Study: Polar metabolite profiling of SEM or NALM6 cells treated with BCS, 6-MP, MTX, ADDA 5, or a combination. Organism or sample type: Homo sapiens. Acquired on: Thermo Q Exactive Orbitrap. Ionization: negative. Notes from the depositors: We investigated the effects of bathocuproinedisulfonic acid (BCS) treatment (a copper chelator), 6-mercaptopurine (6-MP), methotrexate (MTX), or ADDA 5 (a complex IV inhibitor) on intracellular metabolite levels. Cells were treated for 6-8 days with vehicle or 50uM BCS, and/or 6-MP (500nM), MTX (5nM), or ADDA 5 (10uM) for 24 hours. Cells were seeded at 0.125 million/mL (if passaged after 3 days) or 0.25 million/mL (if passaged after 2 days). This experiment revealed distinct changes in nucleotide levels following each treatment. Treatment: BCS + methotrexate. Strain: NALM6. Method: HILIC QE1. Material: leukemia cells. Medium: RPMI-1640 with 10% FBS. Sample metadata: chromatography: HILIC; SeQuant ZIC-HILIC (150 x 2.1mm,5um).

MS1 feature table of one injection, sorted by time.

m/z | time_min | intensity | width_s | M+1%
365.013 | 6.95 | 3.9e5 | 6 | -
291.009 | 6.95 | 3.9e5 | 6 | -
351.012 | 6.95 | 3.9e5 | 4 | -
135.043 | 6.95 | 3.8e5 | 11 | -
275.022 | 6.95 | 3.7e5 | 6 | -
135.072 | 6.95 | 3.7e5 | 16 | -
595.110 | 6.95 | 3.7e5 | 9 | -
305.024 | 6.95 | 3.6e5 | 5 | -
625.950 | 6.95 | 3.5e5 | 4 | -
111.020 | 6.95 | 3.4e5 | 16 | -
290.100 | 6.95 | 3.4e5 | 6 | -
271.058 | 6.95 | 3.4e5 | 6 | -
299.035 | 6.95 | 3.3e5 | 7 | -
169.014 | 6.95 | 3.3e5 | 6 | -
248.973 | 6.95 | 3.2e5 | 4 | -
168.030 | 6.95 | 3.2e5 | 8 | -
121.030 | 6.95 | 3.2e5 | 45 | -
328.014 | 6.95 | 3.2e5 | 5 | -
273.977 | 6.97 | 8.3e5 | 5 | -
229.987 | 6.98 | 2.7e6 | 5 | -
174.041 | 6.98 | 1.5e6 | 27 | -
163.016 | 6.98 | 1.2e6 | 14 | -
232.974 | 6.98 | 6.1e5 | 5 | -
197.977 | 6.98 | 4.6e5 | 6 | -
231.990 | 6.98 | 4.3e5 | 6 | -
233.982 | 6.98 | 4.0e5 | 6 | -
184.979 | 6.98 | 3.8e5 | 27 | -
242.982 | 6.98 | 3.5e5 | 5 | -
327.058 | 7.00 | 4.0e6 | 3 | 10
154.999 | 7.00 | 2.9e6 | 24 | -
135.034 | 7.00 | 2.1e6 | 18 | -
163.018 | 7.00 | 1.8e6 | 5 | -
135.025 | 7.00 | 1.4e6 | 6 | -
355.053 | 7.00 | 1.4e6 | 3 | -
357.058 | 7.00 | 1.4e6 | 4 | -
163.031 | 7.00 | 1.3e6 | 5 | 21
135.037 | 7.00 | 1.1e6 | 14 | -
163.032 | 7.00 | 1.1e6 | 6 | -
85.030 | 7.00 | 1.0e6 | 8 | -
163.034 | 7.00 | 7.8e5 | 5 | -
